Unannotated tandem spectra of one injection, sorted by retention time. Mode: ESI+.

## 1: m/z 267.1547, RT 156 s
MZ	Rel. Int.
97.0427	50
110.0669	26
120.0816	31
130.0799	39
136.0825	58
139.0371	41
161.0945	48
167.1030	50
173.0606	45
173.0947	38
176.1341	34
179.0640	55
185.1183	34
186.1303	39
193.0898	35
193.1313	50
203.1380	34
209.1105	58
215.0557	29
223.1262	44
226.1527	35
227.1068	34
227.1481	38
228.0615	42
229.0158	28
231.0970	34
231.1299	51
245.0332	32
248.1479	31
249.0805	31
249.1483	55
250.1487	85
251.1214	31
255.1039	28
267.1570	999

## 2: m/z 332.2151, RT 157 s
MZ	Rel. Int.
95.0909	119
102.0927	147
107.0481	160
111.0806	147
113.0589	234
113.0757	133
115.0925	147
118.0692	133
135.0833	142
137.0602	142
149.0561	234
159.0779	678
163.0722	128
170.9896	151
176.1022	999
177.1073	128
178.0929	165
179.1069	119
181.0489	137
195.0737	170
209.1107	151
211.0591	156
215.1294	128
222.1073	151
241.0132	151
242.9556	137
267.1585	119
274.1664	133
287.1300	142
295.2004	128
297.1863	156
299.0864	119
303.0894	119
305.0951	133
312.1656	119
330.1510	183

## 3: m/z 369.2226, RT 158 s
MZ	Rel. Int.
118.0889	150
141.0310	116
163.0452	179
167.1032	154
173.0818	101
177.0924	150
187.0909	174
196.0847	125
197.0871	116
211.1546	145
222.1132	125
233.0328	140
249.0871	125
263.1698	101
277.0858	140
277.1388	121
280.0706	150
281.1481	116
285.1862	116
288.1635	183
293.1715	154
309.1400	116
310.1808	106
311.2023	97
318.0302	97
334.0305	97
339.1162	145
350.1658	111
351.1657	101
353.1502	101
367.1757	367
367.2067	183
369.2221	999

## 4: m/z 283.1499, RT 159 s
MZ	Rel. Int.
83.0503	117
96.0468	117
107.0893	120
133.1069	101
136.1175	113
139.0795	93
141.0901	113
155.1062	101
172.9482	109
177.0102	105
183.0650	140
189.0901	97
193.0485	93
193.0845	140
195.0236	113
196.0717	198
196.1042	101
201.0544	120
204.0645	113
223.0937	105
225.0641	117
231.0621	97
232.0882	120
237.1549	93
240.0804	97
249.1091	97
253.0408	105
265.1069	120
265.1495	93
266.1470	89
267.0900	105
267.1226	89
267.9858	105
270.0829	101
281.1363	163
283.1532	999

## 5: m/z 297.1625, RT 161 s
MZ	Rel. Int.
97.0485	567
99.0262	727
101.0619	522
107.0850	817
119.0841	613
123.0469	862
132.0633	545
139.0769	704
141.0898	522
143.0766	704
149.0962	613
177.0920	613
177.1688	999
195.1011	772
203.0213	749
203.1093	659
205.0695	704
207.0935	545
216.1215	522
217.0636	613
225.0995	659
228.0161	545
233.0760	862
233.1599	522
235.0735	659
243.1289	659
243.1693	567
245.1172	545
248.0818	613
263.1788	817
275.0344	567
275.0700	862
278.1403	636
280.0733	681
281.1408	590
295.1860	772

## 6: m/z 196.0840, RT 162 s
MZ	Rel. Int.
89.0608	428
121.0569	833
131.9674	666
132.9621	357
136.0268	999
151.0922	523
158.9667	833
165.0499	595
167.0670	595
176.9783	404
179.1094	737
187.0635	285

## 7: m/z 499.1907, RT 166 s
MZ	Rel. Int.
127.0399	333
151.0376	549
153.0209	491
154.0614	266
165.0916	300
169.0513	291
181.0533	391
191.0450	275
194.9708	291
196.0484	308
219.1699	283
226.1770	233
229.1156	266
234.1163	233
239.0838	275
239.1436	258
251.1198	283
265.1401	250
267.1552	383
269.1315	258
273.0628	233
281.0880	275
281.1372	416
281.2450	275
283.1420	300
284.1529	250
295.1499	383
304.1115	308
311.2480	258
313.0862	275
363.1714	250
392.1413	250
397.1459	283
430.1286	266
497.2589	358
499.1971	999

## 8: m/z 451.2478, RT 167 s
MZ	Rel. Int.
93.0724	120
99.0700	91
139.1148	94
145.0537	77
155.0517	91
156.0775	77
159.0723	77
163.0325	91
177.0526	88
185.0806	77
217.1299	80
222.0360	88
222.1488	97
225.1030	91
227.0905	140
233.0723	85
235.1626	94
237.0568	94
247.1264	83
260.0839	91
262.1434	97
265.1130	85
265.2122	77
267.1559	85
269.1216	83
281.1013	80
283.1451	83
287.1064	88
291.1665	77
320.1682	85
360.1227	80
426.0493	83
430.1822	97
433.2317	77
449.2166	83
451.2493	999

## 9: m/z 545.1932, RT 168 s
MZ	Rel. Int.
125.0977	185
133.0909	179
166.1161	192
181.0482	304
210.1199	192
211.1691	192
215.1243	199
233.9640	225
258.0901	225
274.1729	185
281.1370	291
287.0659	205
303.0913	245
305.0742	192
309.1330	218
310.1597	179
311.1544	212
317.0685	205
325.1476	192
327.1245	199
329.1313	251
337.0749	205
337.1033	199
337.1643	245
358.1300	218
363.1144	185
366.0652	251
367.1442	205
401.1557	199
405.1990	212
413.1994	218
435.2610	284
445.1803	225
475.2701	212
496.4798	218
545.1995	999

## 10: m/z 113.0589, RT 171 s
MZ	Rel. Int.
96.0801	58
113.0595	999

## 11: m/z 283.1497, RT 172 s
MZ	Rel. Int.
95.0502	184
105.0711	190
123.0410	999
123.1167	165
124.0434	135
124.0842	215
165.0936	165
166.0828	184
167.0634	208
167.0904	251
169.1173	165
181.0484	797
182.0615	153
202.1064	196
207.0913	153
208.9209	184
214.1255	257
222.1282	153
223.0968	153
223.1355	184
225.0614	184
225.1134	178
237.0299	178
237.2072	196
239.1188	190
247.1362	153
256.0404	159
263.1183	202
264.1594	178
265.1104	190
265.1439	300
266.1375	190
269.0695	153
279.0652	270
280.9680	184
283.1515	748

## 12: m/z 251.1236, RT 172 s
MZ	Rel. Int.
93.0686	92
117.0902	92
133.0840	69
137.0649	107
149.0578	69
153.0792	134
157.0968	84
162.0272	149
177.1640	107
179.0804	188
181.0364	142
188.1439	88
191.1111	107
192.8744	38
207.0540	88
209.1224	96
215.1028	61
219.1052	73
222.1193	100
227.0555	73
233.1363	65
234.9460	100
235.0895	107
242.0750	84
251.1268	999

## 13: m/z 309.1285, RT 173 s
MZ	Rel. Int.
105.0752	52
116.9867	57
117.0676	59
143.0819	71
151.0435	54
152.0536	57
153.0768	61
162.0983	54
169.1303	63
170.9715	75
173.1318	48
176.9839	71
177.1297	59
181.0493	153
187.1401	52
195.0962	65
204.9932	54
207.0199	52
211.1722	54
237.0284	107
238.0269	52
247.0142	54
249.1094	80
251.0304	50
251.1251	54
257.0069	61
257.0804	67
263.1700	63
266.0564	75
275.0643	63
288.0793	61
290.0906	50
291.1547	61
291.1786	57
307.1531	117
309.1314	999

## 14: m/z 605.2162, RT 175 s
MZ	Rel. Int.
77.0592	165
163.0351	165
167.0723	165
173.0924	171
181.0471	284
183.1001	177
199.1053	266
208.0524	207
237.0998	165
251.0934	183
267.1549	230
289.1618	165
307.1547	272
309.1472	284
321.1222	349
323.1523	171
326.0605	183
337.0328	195
340.1440	213
344.1443	201
351.1650	242
363.1542	171
372.1602	171
375.1706	189
390.1367	201
413.1511	177
428.1650	207
448.1267	195
453.1786	183
462.2022	183
473.2060	171
476.1694	213
500.2010	219
586.2525	183
602.7810	195
605.2233	999

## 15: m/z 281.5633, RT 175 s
MZ	Rel. Int.
95.0444	367
101.0641	303
113.0708	506
114.0662	278
115.0381	316
123.0406	442
123.1343	341
125.0621	354
127.0745	278
127.1127	442
140.1432	316
142.9984	303
153.0940	329
157.1043	468
160.0761	379
161.0603	392
166.0777	455
181.0476	404
187.0685	430
187.0992	341
191.1001	404
221.1054	291
223.1295	303
227.1265	999
233.0481	417
245.0773	291
245.1353	404
247.0621	291
247.1737	392
257.0898	329
263.1347	379
263.1667	303
265.1053	316
265.1419	442
270.0569	379
272.1094	316

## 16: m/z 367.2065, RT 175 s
MZ	Rel. Int.
100.0397	165
102.0556	109
108.0560	100
109.0644	135
113.0624	117
140.0348	148
179.0723	122
179.1070	113
197.0788	126
207.1228	156
215.0531	117
219.0786	174
223.1057	282
228.0468	117
229.1247	109
233.1636	135
235.0498	104
235.0711	113
245.1397	148
257.2047	148
273.1452	126
291.1293	143
294.1032	152
314.1110	113
321.1454	109
323.0847	135
336.6600	117
343.1070	104
349.1629	156
350.3118	126
351.0651	113
351.2087	126
363.4410	104
365.1398	143
365.1882	178
367.2077	999

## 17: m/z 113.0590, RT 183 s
MZ	Rel. Int.
113.0094	82
113.0588	999
113.0824	82
113.0962	110

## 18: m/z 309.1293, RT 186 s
MZ	Rel. Int.
95.0560	81
99.0819	64
107.0481	57
121.0307	81
121.0987	71
125.1245	57
138.1090	97
138.9810	59
151.0776	74
153.0915	74
167.0980	57
171.1172	64
189.1121	78
189.1312	107
207.0797	93
207.1170	57
208.0840	71
211.0910	71
219.1287	78
222.0687	66
231.0882	78
232.1338	74
233.0541	90
237.0231	69
245.0648	64
246.0728	130
249.1476	107
252.0978	71
261.1577	66
290.1412	85
291.1088	69
291.1530	59
291.1892	64
293.1715	74
307.1524	909
309.1327	999

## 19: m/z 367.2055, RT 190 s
MZ	Rel. Int.
93.0628	114
123.1210	118
125.0576	114
125.0977	118
129.0486	110
148.1231	138
151.0507	114
165.0884	134
173.0504	138
173.1447	138
178.0610	114
179.1096	122
183.0731	122
183.1007	118
195.1015	134
199.0630	157
202.1233	110
226.0482	122
237.1457	110
252.1262	102
259.0989	122
270.0371	110
272.0403	150
287.1266	122
296.1078	110
304.1532	106
309.1705	138
309.2030	118
329.1025	118
334.2016	106
349.2019	299
350.1626	122
351.0314	106
365.1396	185
365.1921	472
367.2090	999

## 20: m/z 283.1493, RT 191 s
MZ	Rel. Int.
108.0311	73
123.0393	125
139.0772	108
147.1165	129
152.0608	146
165.0705	146
167.1109	125
171.0677	90
193.1343	121
197.0452	82
199.0827	47
207.1055	108
224.1351	99
246.1196	65
247.1298	103
249.1374	90
263.1116	99
264.2046	103
264.7908	82
265.1475	103
265.2512	95
266.1016	73
266.1504	77
267.1363	146
269.3013	52
280.8310	52
280.9111	86
283.1532	999

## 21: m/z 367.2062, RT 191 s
MZ	Rel. Int.
85.0275	167
87.0334	191
149.0941	191
162.0626	202
168.1138	162
181.0927	156
193.0873	196
199.1080	208
201.0093	144
204.1499	150
207.0682	150
207.0912	150
212.0903	219
213.1095	150
227.0584	167
247.1705	196
251.1501	254
265.1423	162
272.1718	144
273.1682	144
274.1070	185
276.0789	237
282.1039	202
287.2043	156
289.1109	196
307.1653	144
309.1610	144
327.1437	191
345.1054	185
349.2011	144
350.2175	156
361.0567	179
365.1346	266
365.1624	266
365.1977	462
367.2073	999

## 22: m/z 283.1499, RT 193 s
MZ	Rel. Int.
98.0675	173
109.0996	148
121.0875	166
136.0849	173
138.0971	166
147.0656	166
151.1166	160
180.1129	142
183.0971	148
183.1510	216
185.1183	142
188.1081	166
189.0954	179
189.1146	148
193.1120	197
200.1122	154
203.1067	179
203.1464	154
205.1154	166
216.1230	204
219.0252	222
225.1028	136
227.0431	160
229.0701	179
231.1424	210
239.0999	136
247.0856	148
247.1514	136
252.9868	173
265.1435	166
267.1061	148
273.1119	179
274.1001	210
281.0963	160
281.1712	160
283.1513	999

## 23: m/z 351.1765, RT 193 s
MZ	Rel. Int.
107.0484	95
122.1065	119
123.0612	116
127.0788	137
132.1024	91
133.1045	105
139.0371	81
157.1215	102
164.1122	91
165.0959	102
183.1052	77
184.0874	88
193.0871	109
204.1297	84
233.1146	77
235.1318	77
236.0703	95
237.1087	116
253.0882	105
257.1469	88
258.0815	81
262.0110	81
265.0952	88
267.0913	95
279.1079	95
281.1311	137
284.1342	98
293.1745	81
309.0836	98
310.2155	81
329.1996	91
333.1642	137
335.1521	84
349.1634	147
349.2045	98
351.1761	999

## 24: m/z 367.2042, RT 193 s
MZ	Rel. Int.
99.0441	185
101.0460	179
123.0391	179
163.1112	179
167.1033	172
177.0524	238
178.0741	185
181.0378	192
186.0597	238
187.1098	185
207.1012	238
212.1046	198
223.1322	179
228.0284	258
233.1146	172
249.0806	179
255.1389	238
256.1100	225
258.0802	198
268.1095	232
271.1342	179
272.1714	245
291.1594	192
328.1238	245
331.1773	291
332.2854	179
333.2081	225
347.1613	185
349.2003	271
350.1996	251
351.1318	265
351.1952	232
351.2363	192
353.1385	198
365.1914	999
365.2346	179

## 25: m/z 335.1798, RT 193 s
MZ	Rel. Int.
102.0916	575
117.0696	575
123.0457	874
165.0882	600
174.0629	675
181.0388	575
184.0523	600
185.0750	675
195.0735	874
203.0386	625
209.0788	675
213.1268	600
226.0420	600
231.1048	575
235.0647	799
237.0259	650
239.0322	600
242.0498	575
255.1357	874
256.1132	675
257.0766	550
263.1275	874
275.0373	750
275.0967	550
279.1346	550
283.1817	824
284.1577	650
287.1196	999
292.1184	949
301.0938	799
319.1104	625
324.1246	774
325.1078	899
325.6682	750
326.0924	600
333.1681	949

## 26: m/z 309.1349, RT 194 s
MZ	Rel. Int.
85.0267	59
98.0972	57
113.0603	61
115.0787	51
123.0857	51
125.0600	55
141.0027	57
160.9845	49
163.0402	57
167.0672	59
173.0636	55
173.0819	57
181.1249	49
191.1497	53
195.0989	63
201.1111	59
205.1535	57
207.0970	61
211.0969	51
215.1408	53
222.0273	53
222.0956	73
227.1576	55
245.0368	57
251.1233	53
266.0628	61
273.1091	53
274.1896	59
291.1308	271
292.0713	51
292.1362	67
293.2194	69
294.1682	57
301.1047	61
307.1585	67
309.1322	999

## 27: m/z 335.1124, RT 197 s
MZ	Rel. Int.
106.0428	151
109.0643	176
130.0822	186
137.0972	156
149.0634	146
160.9893	151
167.0746	135
175.1023	186
186.0788	141
193.0844	181
193.1176	161
195.1181	146
199.0151	156
207.0509	151
207.1684	151
217.0375	161
220.1024	135
223.0817	196
225.0445	171
225.0652	135
230.0297	135
230.0693	999
230.7363	186
238.0665	151
249.1069	146
255.1327	151
267.0502	161
271.1180	151
285.0633	141
299.1550	176
301.1596	141
311.0756	146
315.1209	141
320.0874	336
332.1040	141
335.1139	146

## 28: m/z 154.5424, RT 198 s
MZ	Rel. Int.
97.0663	386
100.9900	219
105.0345	999
107.0686	237
119.0039	289
127.0722	263
128.0776	333
131.9697	245
134.0275	245
144.9985	210
152.0459	254

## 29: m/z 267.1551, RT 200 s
MZ	Rel. Int.
101.0579	151
105.0362	74
107.0850	74
123.1186	91
153.0912	81
163.1034	95
165.1188	144
167.0694	102
171.1169	95
173.0815	63
186.1030	46
187.0742	81
189.1281	81
192.1074	116
193.0260	74
209.1103	60
210.0848	70
211.0703	102
213.0917	70
223.1230	102
225.1026	84
227.0249	60
229.0639	74
230.9364	49
231.1513	49
248.1541	63
249.0829	84
249.1117	151
249.1383	123
251.1306	91
252.1163	84
257.1179	67
258.1152	88
264.0423	95
265.1371	39
267.1540	999

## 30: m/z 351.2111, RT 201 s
MZ	Rel. Int.
123.0788	50
131.0994	44
137.0600	47
156.0773	41
159.1198	40
167.1004	40
179.1040	40
183.0755	55
190.0797	47
191.0254	43
191.0970	43
192.0258	68
207.1339	46
208.1411	47
211.0964	41
219.1342	47
227.1241	46
235.0890	46
235.1318	56
241.0716	43
247.1357	59
274.1429	44
291.0880	55
291.1899	44
293.1704	43
294.1402	43
313.1899	53
325.1328	40
333.2029	59
334.1856	47
335.1812	87
348.1564	47
349.1120	52
349.1884	68
349.2043	68
351.2141	999

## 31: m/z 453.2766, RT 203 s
MZ	Rel. Int.
123.0412	254
143.1052	305
166.0900	406
167.0590	271
177.0840	279
179.1145	237
195.0760	262
207.1452	245
226.0597	296
239.1212	229
249.0973	356
251.1286	390
253.0720	279
260.1604	262
263.1239	279
265.0657	245
267.1591	390
272.1251	279
282.1568	347
283.0942	245
285.1721	262
305.1292	271
322.0692	254
324.1494	245
330.1213	254
346.1672	245
354.1230	279
383.0797	330
387.6537	288
411.4597	271
417.1914	237
425.7073	296
437.1942	237
451.2311	703
451.2614	669
453.2712	999

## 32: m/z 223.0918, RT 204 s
MZ	Rel. Int.
105.0340	248
110.8894	195
119.0818	248
134.0203	310
142.0470	336
159.0945	177
162.1078	168
163.0778	159
181.1377	248
188.9691	230
191.0967	212
194.0842	203
199.0709	265
203.0212	345
205.1264	230
207.0648	159
207.1336	212
223.0941	999

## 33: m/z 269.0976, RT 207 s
MZ	Rel. Int.
92.0549	50
95.0830	52
105.0157	62
123.0456	50
151.0529	71
158.9992	37
167.0797	48
167.1054	33
179.0986	42
180.1395	54
182.1416	44
186.0324	58
189.1500	42
191.0198	56
194.0872	60
195.0288	42
195.1262	58
197.1035	39
209.1190	48
211.0963	50
224.0998	62
231.0423	33
232.0545	50
233.1175	48
233.1540	35
239.1305	83
241.0468	33
242.1797	42
250.1078	40
251.1654	52
253.1133	40
257.0828	54
265.0075	42
266.0556	48
267.1547	91
269.1001	999

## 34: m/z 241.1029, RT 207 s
MZ	Rel. Int.
97.1034	111
109.0288	111
109.0663	108
113.0854	108
117.0746	127
127.0855	123
133.0860	104
135.0437	111
135.1177	92
163.1466	69
165.1265	100
168.9977	150
174.9993	65
181.0681	169
181.0869	85
182.1121	92
183.1320	88
187.0551	111
188.9666	127
193.0842	135
194.0761	96
197.0112	146
197.0504	81
198.1561	69
205.1124	108
207.1309	92
211.0963	119
213.1237	196
222.1484	111
223.0725	69
223.0933	77
224.1565	69
225.1497	250
225.2341	100
234.1281	123
241.1039	999

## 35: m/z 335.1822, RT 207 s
MZ	Rel. Int.
122.0074	218
137.0586	185
147.0655	201
150.0681	185
163.0983	201
166.0747	169
167.0668	266
168.0644	274
181.0360	210
183.1509	218
189.0898	153
197.0280	137
208.1352	161
235.0858	258
235.1347	226
267.1580	282
269.0917	145
277.0587	177
277.1084	145
281.1442	185
291.1388	226
303.1150	193
304.1248	185
308.1563	145
309.1429	161
313.0206	193
318.1823	169
319.1066	282
324.1172	210
333.0616	290
333.1278	153
333.1665	346
335.1818	999

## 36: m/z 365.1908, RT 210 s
MZ	Rel. Int.
99.0421	126
105.0321	101
137.1042	152
147.0801	101
151.0358	169
165.0677	105
189.1337	105
190.1292	126
191.1355	148
199.0908	118
203.1009	110
205.1124	105
207.1023	114
223.1380	135
225.1117	198
229.1062	148
240.0954	131
241.0407	110
249.0773	114
251.1225	110
263.0822	110
264.0521	105
282.9001	160
293.1335	126
303.1152	110
310.2540	126
313.1899	110
322.0913	152
322.2057	105
324.2106	110
347.1862	152
349.2013	181
350.2031	105
363.1726	240
363.2080	114
365.1922	999

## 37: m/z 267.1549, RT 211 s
MZ	Rel. Int.
85.0624	120
99.0443	186
107.0874	281
109.9564	30
121.0308	161
123.0460	151
123.0813	176
131.0860	95
133.1002	120
137.0976	135
144.0506	141
149.1356	236
153.0941	141
165.1014	135
173.0243	80
183.0975	105
185.1133	120
193.1179	135
193.1428	70
195.1045	110
199.0042	110
203.1099	100
204.0544	176
205.1243	110
207.0598	100
207.1229	156
209.0850	156
220.1293	85
220.1884	115
231.0914	130
231.1429	90
233.1516	141
245.1055	130
249.1471	45
265.1444	125
267.1571	999

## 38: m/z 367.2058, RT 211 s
MZ	Rel. Int.
97.0605	192
122.1045	198
123.0813	169
137.0603	169
137.0812	215
143.0723	158
144.1008	147
153.0916	243
162.0653	147
183.0971	181
185.1160	181
189.1642	186
191.0892	169
201.1253	152
207.0945	158
210.1345	164
232.0703	164
233.0938	164
237.1145	152
242.1153	192
244.1492	260
267.1603	181
271.2430	164
290.1889	209
291.1746	169
295.0809	186
298.0543	152
301.2292	175
321.0599	186
339.1238	158
347.1323	158
349.1991	389
350.2337	158
351.2034	226
357.0909	260
365.1924	999

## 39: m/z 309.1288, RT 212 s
MZ	Rel. Int.
85.0564	44
97.0625	38
99.0443	42
109.0658	70
109.0998	52
111.0785	39
113.0962	42
121.1043	52
123.0448	41
133.1024	39
137.0975	84
139.1172	46
149.0116	46
153.0989	53
155.1039	51
157.0844	44
165.1362	52
166.1290	55
169.1263	39
178.0903	39
191.1441	41
194.2431	41
205.1214	41
207.1069	42
224.0795	53
229.0765	88
238.1405	42
257.1991	42
273.1879	41
275.2021	56
292.1922	45
293.1738	58
295.1664	45
304.0839	42
307.1599	46
309.1315	999

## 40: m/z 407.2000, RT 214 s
MZ	Rel. Int.
93.0704	174
119.0755	190
141.0923	201
161.0878	159
176.0971	148
181.1208	148
189.0762	180
205.1068	153
207.0941	153
212.9727	169
214.0931	190
222.0863	169
226.1019	159
234.0764	164
237.0289	169
251.1182	233
264.1913	164
269.1474	190
291.2036	159
303.0876	180
306.1288	201
307.0807	164
313.1794	201
319.1140	211
319.1602	174
321.1200	190
322.1486	174
331.2153	174
359.2800	159
365.1927	159
387.1971	233
389.1879	217
391.2133	159
405.1894	560
405.3068	185
407.2023	999

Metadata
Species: Homo sapiens
Instrument: maXis
Clinical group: healthy
Time: Week 4
Material: skin swab, lower back
Method: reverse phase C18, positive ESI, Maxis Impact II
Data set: Lululemon clothes study
